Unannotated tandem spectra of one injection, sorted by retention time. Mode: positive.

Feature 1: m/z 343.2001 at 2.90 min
[
• 202.108 — 999
• 145.048 — 450
• 123.117 — 180
• 203.110 — 95
• 228.121 — 59
• 243.147 — 54
• 143.094 — 50
• 146.053 — 44
• 81.071 — 40
• 324.216 — 36
• 102.091 — 35
• 101.025 — 34
• 99.046 — 32
• 162.076 — 32
]

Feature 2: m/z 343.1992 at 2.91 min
[
• 202.107 — 999
• 145.050 — 460
• 123.116 — 194
• 102.091 — 123
• 162.078 — 98
• 203.110 — 84
• 81.071 — 74
• 228.122 — 57
• 101.023 — 40
• 324.216 — 38
• 124.120 — 32
• 243.147 — 32
• 99.045 — 28
• 84.082 — 25
]

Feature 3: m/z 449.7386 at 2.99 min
[
• 120.081 — 999
• 446.260 — 182
• 191.116 — 169
• 121.084 — 149
• 248.160 — 115
• 447.185 — 98
• 171.112 — 97
• 129.101 — 94
• 147.111 — 91
• 130.086 — 84
• 103.051 — 70
• 102.093 — 64
• 349.203 — 54
]

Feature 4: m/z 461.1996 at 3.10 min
[
• 461.199 — 999
• 459.186 — 131
• 145.049 — 18
• 86.096 — 13
]

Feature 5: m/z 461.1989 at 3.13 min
[
• 461.198 — 999
• 459.183 — 404
• 136.074 — 27
]

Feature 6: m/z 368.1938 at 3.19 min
[
• 368.195 — 999
• 283.141 — 129
• 145.049 — 57
• 176.106 — 48
• 143.087 — 45
]

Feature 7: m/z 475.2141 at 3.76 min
[
• 475.214 — 999
• 102.091 — 277
• 403.193 — 224
• 123.115 — 175
• 473.287 — 145
• 202.106 — 144
• 404.202 — 61
• 84.084 — 52
• 145.050 — 50
]

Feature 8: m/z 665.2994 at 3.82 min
[
• 665.300 — 999
• 663.284 — 441
• 86.098 — 89
• 355.038 — 70
• 255.153 — 66
• 622.025 — 63
• 336.689 — 54
• 129.104 — 50
]

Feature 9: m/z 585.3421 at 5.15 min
[
• 216.124 — 999
• 585.346 — 344
• 371.217 — 316
• 202.108 — 159
• 217.128 — 156
• 324.219 — 110
• 123.117 — 101
• 159.070 — 72
• 242.144 — 64
• 372.224 — 47
• 84.081 — 47
]

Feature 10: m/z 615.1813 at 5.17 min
[
• 615.181 — 999
• 613.354 — 100
• 155.072 — 77
• 612.364 — 62
• 559.155 — 61
• 557.172 — 56
• 556.159 — 55
• 558.170 — 54
• 612.327 — 49
]

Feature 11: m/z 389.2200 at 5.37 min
[
• 389.221 — 999
• 387.206 — 31
]

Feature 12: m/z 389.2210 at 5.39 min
[
• 389.221 — 999
• 138.090 — 15
]

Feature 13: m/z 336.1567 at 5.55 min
[
• 136.052 — 999
• 124.112 — 499
• 138.049 — 240
• 123.116 — 128
• 242.137 — 90
• 81.071 — 48
• 125.116 — 43
• 137.056 — 42
]

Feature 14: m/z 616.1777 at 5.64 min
[
• 616.178 — 999
• 557.162 — 241
• 558.167 — 99
• 614.181 — 67
• 559.167 — 16
• 555.167 — 16
• 498.149 — 11
• 543.151 — 8
• 556.172 — 8
]

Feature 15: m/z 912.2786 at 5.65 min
[
• 912.281 — 999
• 910.286 — 84
• 616.180 — 69
• 155.071 — 53
• 617.178 — 31
• 617.150 — 22
• 618.166 — 21
]

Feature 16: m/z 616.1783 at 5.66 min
[
• 616.178 — 999
• 557.165 — 303
• 558.167 — 123
• 614.183 — 67
• 559.171 — 22
• 555.168 — 22
• 498.153 — 11
• 556.170 — 10
• 543.152 — 7
]

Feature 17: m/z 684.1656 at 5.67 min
[
• 656.170 — 999
• 521.140 — 565
• 594.173 — 467
• 657.179 — 465
• 595.172 — 223
• 522.144 — 183
• 539.156 — 107
• 658.180 — 103
• 612.182 — 101
• 579.148 — 84
• 654.170 — 74
• 596.179 — 54
• 638.148 — 52
• 616.164 — 44
]

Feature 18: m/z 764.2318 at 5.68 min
[
• 616.177 — 999
• 617.184 — 414
• 618.180 — 107
• 614.183 — 90
• 184.073 — 66
• 437.195 — 40
• 619.190 — 35
]

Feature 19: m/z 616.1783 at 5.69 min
[
• 616.179 — 999
• 557.165 — 340
• 558.167 — 131
• 614.183 — 71
• 559.169 — 25
• 555.170 — 23
• 498.153 — 12
• 556.174 — 9
• 543.149 — 9
]

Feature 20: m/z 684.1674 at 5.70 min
[
• 656.172 — 999
• 521.141 — 500
• 594.172 — 472
• 657.175 — 454
• 437.196 — 280
• 522.143 — 152
• 595.175 — 152
• 539.153 — 97
• 438.198 — 93
• 654.177 — 89
• 579.146 — 87
• 658.178 — 77
• 498.150 — 68
• 612.179 — 62
]

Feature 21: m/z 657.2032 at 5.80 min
[
• 616.179 — 999
• 617.181 — 435
• 557.165 — 101
• 618.184 — 87
• 614.182 — 65
• 558.169 — 42
• 615.185 — 25
]

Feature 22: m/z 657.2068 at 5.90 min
[
• 616.179 — 999
• 617.182 — 411
• 557.166 — 110
• 618.183 — 85
• 614.180 — 78
• 615.184 — 34
• 558.170 — 29
• 634.189 — 22
]

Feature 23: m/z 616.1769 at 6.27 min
[
• 616.178 — 999
• 557.165 — 264
• 558.166 — 112
• 614.180 — 58
• 555.164 — 23
• 559.168 — 23
• 557.078 — 15
• 572.159 — 13
• 540.005 — 12
• 498.144 — 12
• 558.006 — 10
• 543.156 — 10
• 286.990 — 9
• 393.963 — 8
]

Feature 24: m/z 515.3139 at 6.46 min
[
• 459.247 — 999
• 104.107 — 397
• 313.272 — 223
• 146.981 — 180
• 460.252 — 150
• 478.328 — 50
• 86.098 — 40
• 515.313 — 30
• 415.225 — 30
• 184.073 — 25
• 216.977 — 23
• 461.253 — 22
• 478.269 — 20
]

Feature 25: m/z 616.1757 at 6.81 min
[
• 616.175 — 999
• 557.162 — 305
• 558.163 — 112
• 433.292 — 73
• 614.180 — 51
• 184.074 — 48
]

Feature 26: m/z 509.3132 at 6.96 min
[
• 509.311 — 999
• 507.298 — 236
• 339.294 — 52
]

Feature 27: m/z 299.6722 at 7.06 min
[
• 184.072 — 999
• 104.106 — 428
• 198.968 — 278
• 228.978 — 231
• 149.010 — 222
• 216.978 — 173
• 210.966 — 171
• 112.991 — 165
• 131.003 — 162
• 172.951 — 158
• 125.000 — 147
• 136.928 — 140
• 180.956 — 130
• 162.945 — 127
]

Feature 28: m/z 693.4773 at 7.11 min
[
• 693.475 — 999
• 184.072 — 228
]

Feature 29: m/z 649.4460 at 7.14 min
[
• 649.449 — 999
• 184.071 — 146
• 646.399 — 15
]

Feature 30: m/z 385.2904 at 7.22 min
[
• 385.291 — 999
• 324.322 — 104
• 337.205 — 60
• 355.218 — 56
• 297.278 — 52
]

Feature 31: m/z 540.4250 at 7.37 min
[
• 184.072 — 999
• 538.384 — 293
• 104.106 — 201
• 185.077 — 66
• 340.321 — 58
• 520.373 — 58
• 258.109 — 47
• 86.096 — 45
• 283.262 — 43
• 355.314 — 29
• 105.107 — 28
• 341.323 — 26
• 123.117 — 24
• 540.422 — 24
]

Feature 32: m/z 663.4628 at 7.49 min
[
• 663.463 — 999
• 184.071 — 25
• 311.298 — 8
]

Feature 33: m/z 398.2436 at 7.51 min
[
• 398.243 — 999
• 337.204 — 173
• 184.072 — 94
• 338.206 — 61
• 319.192 — 52
• 124.999 — 37
• 264.269 — 34
• 331.214 — 31
• 163.011 — 29
• 90.977 — 22
• 181.022 — 22
• 329.198 — 22
• 255.998 — 22
]

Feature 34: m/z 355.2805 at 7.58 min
[
• 355.280 — 999
• 184.074 — 193
• 335.188 — 78
• 265.267 — 70
• 264.266 — 51
• 109.100 — 47
• 263.235 — 41
]

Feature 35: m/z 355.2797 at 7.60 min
[
• 355.280 — 999
• 184.071 — 125
• 265.272 — 107
• 264.267 — 85
• 124.998 — 49
• 303.180 — 34
]

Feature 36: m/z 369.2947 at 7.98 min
[
• 369.293 — 999
• 311.293 — 149
• 264.273 — 48
]

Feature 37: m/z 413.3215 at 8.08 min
[
• 413.320 — 999
• 337.204 — 153
• 184.072 — 116
• 371.259 — 85
• 124.998 — 51
• 264.269 — 50
• 163.016 — 49
• 355.210 — 41
]

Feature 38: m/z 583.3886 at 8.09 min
[
• 583.389 — 999
• 184.070 — 30
• 581.371 — 23
• 519.251 — 16
• 505.329 — 15
]

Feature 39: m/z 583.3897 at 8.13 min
[
• 583.390 — 999
• 229.143 — 45
• 581.305 — 37
]

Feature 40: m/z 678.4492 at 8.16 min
[
• 678.451 — 999
• 313.269 — 132
• 184.070 — 119
]

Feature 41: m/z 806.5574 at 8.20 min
[
• 184.071 — 999
• 146.980 — 124
• 806.560 — 110
• 804.546 — 103
• 621.481 — 66
• 745.473 — 53
• 185.075 — 49
• 747.486 — 43
• 623.495 — 43
• 746.471 — 36
• 622.486 — 36
• 748.494 — 24
• 599.499 — 23
]

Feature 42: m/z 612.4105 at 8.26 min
[
• 612.409 — 999
• 389.249 — 23
• 447.289 — 23
]

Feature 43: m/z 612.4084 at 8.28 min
[
• 612.408 — 999
• 389.238 — 15
• 184.067 — 13
]

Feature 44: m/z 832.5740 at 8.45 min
[
• 184.071 — 999
• 832.575 — 256
• 146.980 — 170
• 649.510 — 153
• 773.502 — 147
• 650.512 — 72
• 774.506 — 68
• 627.528 — 48
• 185.074 — 37
• 829.550 — 28
• 830.548 — 28
• 651.528 — 25
• 86.095 — 25
• 775.501 — 24
]

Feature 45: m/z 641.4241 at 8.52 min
[
• 641.428 — 999
• 639.383 — 50
• 621.391 — 11
]

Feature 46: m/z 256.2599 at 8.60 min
[
• 256.259 — 999
• 238.249 — 143
• 84.081 — 134
• 70.065 — 112
• 83.084 — 61
• 97.100 — 58
• 69.070 — 55
]

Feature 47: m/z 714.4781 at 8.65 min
[
• 184.070 — 999
• 575.495 — 299
• 714.477 — 183
• 576.499 — 89
• 577.501 — 31
• 185.073 — 21
]

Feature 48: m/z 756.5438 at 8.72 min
[
• 184.071 — 999
• 146.980 — 124
• 756.543 — 103
• 697.471 — 65
• 185.074 — 50
• 573.481 — 49
• 551.497 — 38
• 698.474 — 30
• 552.500 — 22
• 124.997 — 21
• 86.096 — 21
]

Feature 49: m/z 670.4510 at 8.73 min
[
• 670.449 — 999
• 157.099 — 20
• 389.250 — 17
• 667.422 — 16
• 184.071 — 14
• 117.089 — 13
• 175.131 — 12
• 311.249 — 12
• 668.402 — 11
• 447.290 — 10
]

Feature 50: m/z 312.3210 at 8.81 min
[
• 312.322 — 999
• 88.075 — 198
]

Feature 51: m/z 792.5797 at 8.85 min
[
• 184.070 — 999
• 146.979 — 250
• 733.504 — 211
• 792.578 — 180
• 734.508 — 86
• 185.073 — 82
• 587.530 — 70
• 731.490 — 68
• 790.563 — 61
• 756.538 — 46
• 609.513 — 45
• 86.097 — 39
• 588.540 — 36
• 735.497 — 33
]

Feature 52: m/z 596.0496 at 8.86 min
[
• 596.051 — 999
• 184.070 — 576
• 594.444 — 222
• 104.104 — 101
• 252.874 — 83
• 411.379 — 62
]

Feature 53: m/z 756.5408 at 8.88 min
[
• 184.070 — 999
• 146.979 — 259
• 756.541 — 193
• 697.468 — 124
• 573.477 — 107
• 551.496 — 88
• 698.471 — 57
• 574.480 — 39
• 552.498 — 35
• 185.074 — 35
• 86.096 — 31
]

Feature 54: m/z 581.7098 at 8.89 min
[
• 581.707 — 999
• 447.293 — 193
• 184.070 — 167
• 184.888 — 139
]

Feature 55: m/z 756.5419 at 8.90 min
[
• 184.070 — 999
• 146.979 — 327
• 756.541 — 275
• 697.468 — 177
• 573.478 — 130
• 551.496 — 123
• 698.471 — 75
• 574.481 — 61
• 552.499 — 49
• 86.096 — 43
• 185.073 — 37
• 164.990 — 25
• 441.233 — 20
• 239.233 — 20
]

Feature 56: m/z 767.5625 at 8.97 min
[
• 184.070 — 999
• 707.488 — 656
• 146.979 — 397
• 767.565 — 255
• 708.494 — 250
• 561.514 — 194
• 583.491 — 94
• 86.095 — 87
• 709.495 — 83
• 562.521 — 76
• 185.074 — 49
• 584.500 — 41
• 164.989 — 33
• 764.548 — 27
]

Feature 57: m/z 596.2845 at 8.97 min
[
• 596.284 — 999
• 184.069 — 114
• 497.274 — 62
• 593.328 — 57
]

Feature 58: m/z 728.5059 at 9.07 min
[
• 184.070 — 999
• 728.496 — 318
• 146.979 — 212
• 669.435 — 113
• 337.268 — 105
• 545.445 — 80
• 523.461 — 79
• 668.486 — 71
• 339.281 — 64
• 585.517 — 42
• 544.498 — 41
• 524.468 — 38
• 586.520 — 35
• 86.095 — 35
]

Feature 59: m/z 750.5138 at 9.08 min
[
• 184.070 — 999
• 146.979 — 484
• 361.268 — 303
• 551.494 — 229
• 697.469 — 150
• 573.474 — 144
• 747.498 — 107
• 705.476 — 86
• 609.513 — 82
• 95.084 — 74
• 390.271 — 71
• 86.095 — 68
• 387.287 — 62
• 570.509 — 62
]

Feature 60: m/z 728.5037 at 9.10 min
[
• 184.070 — 999
• 728.496 — 414
• 146.979 — 262
• 669.436 — 172
• 545.445 — 139
• 337.267 — 90
• 670.440 — 85
• 523.462 — 81
• 86.096 — 63
• 585.512 — 60
• 546.453 — 52
• 668.488 — 51
• 725.477 — 41
• 361.269 — 37
]

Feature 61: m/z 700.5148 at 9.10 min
[
• 184.070 — 999
• 337.269 — 406
• 338.272 — 141
• 339.284 — 105
• 514.452 — 93
• 364.255 — 77
• 146.978 — 74
• 313.264 — 73
• 697.515 — 62
• 266.282 — 61
• 279.263 — 60
• 638.441 — 59
• 639.437 — 54
• 559.505 — 50
]

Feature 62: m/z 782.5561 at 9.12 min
[
• 184.070 — 999
• 782.556 — 241
• 146.979 — 173
• 723.482 — 102
• 599.492 — 93
• 577.511 — 65
• 185.073 — 57
• 724.486 — 46
• 600.496 — 40
• 86.095 — 29
• 578.513 — 25
]

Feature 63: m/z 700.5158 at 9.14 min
[
• 184.070 — 999
• 337.268 — 496
• 339.284 — 115
• 338.271 — 112
• 639.443 — 72
• 279.266 — 71
• 364.255 — 70
• 559.501 — 61
• 313.268 — 59
• 514.451 — 59
• 638.443 — 55
• 697.519 — 46
• 109.099 — 45
• 515.453 — 38
]

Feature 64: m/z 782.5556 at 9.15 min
[
• 184.070 — 999
• 782.555 — 223
• 146.979 — 169
• 723.482 — 93
• 599.491 — 85
• 185.073 — 63
• 577.511 — 53
• 724.485 — 42
• 600.494 — 36
• 86.095 — 27
• 578.514 — 21
]

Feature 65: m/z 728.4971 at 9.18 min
[
• 184.069 — 999
• 728.493 — 932
• 146.979 — 412
• 669.437 — 201
• 545.446 — 167
• 523.464 — 150
• 337.268 — 115
• 670.439 — 93
• 546.447 — 63
• 524.464 — 61
• 725.485 — 47
• 86.095 — 45
• 542.483 — 37
• 339.280 — 35
]

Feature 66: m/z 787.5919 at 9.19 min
[
• 184.070 — 999
• 185.073 — 138
• 784.561 — 110
• 146.979 — 86
• 186.074 — 43
• 783.558 — 36
• 725.489 — 33
• 785.565 — 33
• 600.496 — 31
• 601.496 — 31
• 724.484 — 24
• 579.515 — 22
• 578.511 — 21
• 86.096 — 20
]

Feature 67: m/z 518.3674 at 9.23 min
[
• 361.186 — 999
• 417.248 — 563
• 473.310 — 297
• 362.189 — 267
• 305.124 — 257
• 418.251 — 205
• 474.314 — 86
• 306.125 — 45
• 249.062 — 31
• 451.367 — 22
]

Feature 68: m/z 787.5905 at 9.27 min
[
• 184.069 — 999
• 185.073 — 109
• 784.561 — 101
• 146.979 — 92
• 725.489 — 37
• 783.560 — 35
• 186.074 — 35
• 601.498 — 32
• 600.492 — 27
• 724.485 — 24
• 579.517 — 23
• 787.587 — 22
• 86.095 — 22
• 785.563 — 20
]

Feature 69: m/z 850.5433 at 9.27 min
[
• 782.552 — 999
• 783.557 — 542
• 723.481 — 392
• 146.978 — 346
• 599.489 — 292
• 724.488 — 214
• 184.070 — 186
• 784.557 — 147
• 600.494 — 141
• 577.509 — 89
• 86.095 — 88
• 848.526 — 78
• 848.565 — 54
• 850.542 — 53
]

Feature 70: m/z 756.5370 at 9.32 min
[
• 184.069 — 999
• 146.978 — 160
• 756.537 — 87
• 754.522 — 60
• 697.465 — 51
• 573.474 — 40
• 695.448 — 37
• 551.494 — 36
• 571.459 — 36
• 185.072 — 35
• 549.477 — 27
• 86.095 — 22
]

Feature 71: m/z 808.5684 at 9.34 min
[
• 184.069 — 999
• 146.978 — 142
• 808.569 — 118
• 185.072 — 59
• 805.537 — 57
• 622.477 — 54
• 749.495 — 48
• 625.504 — 45
• 746.468 — 42
• 86.095 — 32
• 621.475 — 29
• 806.546 — 24
• 750.495 — 23
]

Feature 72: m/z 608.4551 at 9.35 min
[
• 184.070 — 999
• 608.453 — 378
• 104.105 — 238
• 605.723 — 155
• 605.394 — 106
• 606.058 — 96
• 590.443 — 73
• 606.400 — 56
• 185.072 — 36
• 258.106 — 33
• 124.997 — 30
• 86.096 — 28
• 425.398 — 25
• 105.108 — 24
]

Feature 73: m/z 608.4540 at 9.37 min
[
• 184.069 — 999
• 608.452 — 427
• 104.104 — 233
• 605.396 — 105
• 605.725 — 93
• 185.073 — 62
• 606.067 — 54
• 258.103 — 51
• 124.998 — 38
• 590.443 — 30
• 591.444 — 30
• 425.394 — 28
• 606.380 — 26
]

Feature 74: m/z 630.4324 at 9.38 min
[
• 571.362 — 999
• 630.433 — 331
• 572.368 — 312
• 104.105 — 302
• 146.978 — 183
• 425.394 — 75
• 573.363 — 48
• 226.947 — 47
• 571.285 — 45
• 605.725 — 37
]

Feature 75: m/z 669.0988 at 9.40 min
[
• 669.097 — 999
• 226.949 — 73
• 311.291 — 69
• 184.070 — 61
• 158.961 — 55
]

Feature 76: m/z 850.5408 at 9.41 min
[
• 782.551 — 999
• 783.558 — 554
• 146.978 — 425
• 723.483 — 355
• 599.488 — 215
• 724.486 — 156
• 784.558 — 132
• 780.539 — 122
• 184.071 — 106
• 577.509 — 105
• 600.499 — 70
• 86.095 — 66
• 781.538 — 65
• 725.476 — 46
]

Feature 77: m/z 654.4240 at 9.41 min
[
• 654.424 — 999
• 597.379 — 140
]

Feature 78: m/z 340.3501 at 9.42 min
[
• 340.350 — 999
• 88.074 — 113
• 338.335 — 16
• 89.078 — 13
]

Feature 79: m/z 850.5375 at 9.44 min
[
• 782.554 — 999
• 783.555 — 505
• 146.979 — 388
• 723.479 — 323
• 724.482 — 180
• 784.563 — 165
• 599.492 — 151
• 780.537 — 146
• 184.070 — 103
• 600.499 — 102
• 577.511 — 90
• 86.095 — 69
• 721.469 — 63
• 781.537 — 56
]

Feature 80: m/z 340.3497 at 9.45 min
[
• 340.350 — 999
• 88.073 — 131
• 338.335 — 30
• 89.079 — 26
]

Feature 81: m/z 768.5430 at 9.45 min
[
• 184.069 — 999
• 146.978 — 184
• 707.487 — 141
• 766.559 — 125
• 627.520 — 74
• 708.491 — 63
• 185.072 — 50
• 86.096 — 41
• 756.536 — 39
• 723.479 — 37
• 628.526 — 32
• 724.477 — 32
• 561.515 — 30
• 583.492 — 30
]

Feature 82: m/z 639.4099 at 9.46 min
[
• 639.412 — 999
• 635.895 — 47
]

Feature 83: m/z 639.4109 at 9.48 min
[
• 639.410 — 999
• 311.285 — 43
]

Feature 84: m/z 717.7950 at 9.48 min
[
• 184.069 — 999
• 717.793 — 885
• 185.072 — 59
• 575.492 — 55
• 578.513 — 50
• 124.996 — 49
• 577.492 — 45
]

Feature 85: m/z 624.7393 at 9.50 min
[
• 622.016 — 999
• 623.021 — 189
• 624.733 — 176
• 539.995 — 117
• 558.005 — 53
• 477.980 — 51
• 475.979 — 30
• 393.965 — 29
• 540.991 — 29
• 455.975 — 27
• 415.961 — 25
]

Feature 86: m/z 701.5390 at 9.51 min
[
• 184.069 — 999
• 337.265 — 92
• 185.074 — 75
• 339.280 — 55
• 355.062 — 45
• 226.945 — 37
• 223.060 — 32
• 338.273 — 28
• 299.055 — 28
• 359.018 — 28
• 357.060 — 26
• 371.091 — 21
• 313.268 — 20
]

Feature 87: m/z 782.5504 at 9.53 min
[
• 184.069 — 999
• 146.978 — 831
• 782.550 — 632
• 780.535 — 399
• 723.478 — 345
• 599.488 — 305
• 721.463 — 247
• 597.472 — 240
• 577.507 — 184
• 724.482 — 143
• 600.492 — 128
• 575.491 — 122
• 722.467 — 113
• 598.476 — 106
]

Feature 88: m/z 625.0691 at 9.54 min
[
• 622.016 — 999
• 625.069 — 208
• 623.017 — 168
• 539.995 — 86
• 477.982 — 42
• 475.982 — 38
• 558.010 — 30
]

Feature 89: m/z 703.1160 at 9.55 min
[
• 184.069 — 999
• 703.117 — 210
• 337.269 — 107
• 185.074 — 56
• 339.284 — 39
• 563.532 — 33
• 226.944 — 31
• 313.264 — 26
• 338.270 — 24
• 124.996 — 23
• 279.264 — 22
]

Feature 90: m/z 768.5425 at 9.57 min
[
• 184.069 — 999
• 146.977 — 199
• 627.523 — 187
• 766.497 — 171
• 707.484 — 137
• 628.525 — 126
• 766.555 — 105
• 766.826 — 81
• 766.158 — 75
• 341.299 — 68
• 708.488 — 63
• 561.514 — 52
• 185.072 — 50
• 756.535 — 48
]

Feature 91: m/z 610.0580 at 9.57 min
[
• 610.062 — 999
• 184.070 — 511
• 608.450 — 233
• 104.105 — 127
• 310.301 — 104
• 565.563 — 80
• 282.271 — 73
• 309.324 — 60
• 185.070 — 50
• 327.334 — 50
• 608.373 — 42
• 590.435 — 41
]

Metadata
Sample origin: Mus musculus
Mass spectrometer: impact
Preparation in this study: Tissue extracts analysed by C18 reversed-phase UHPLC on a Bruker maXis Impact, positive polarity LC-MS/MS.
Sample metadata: material: vagina; method: C18 RP-UHPLC positive maXis Impact
Accession: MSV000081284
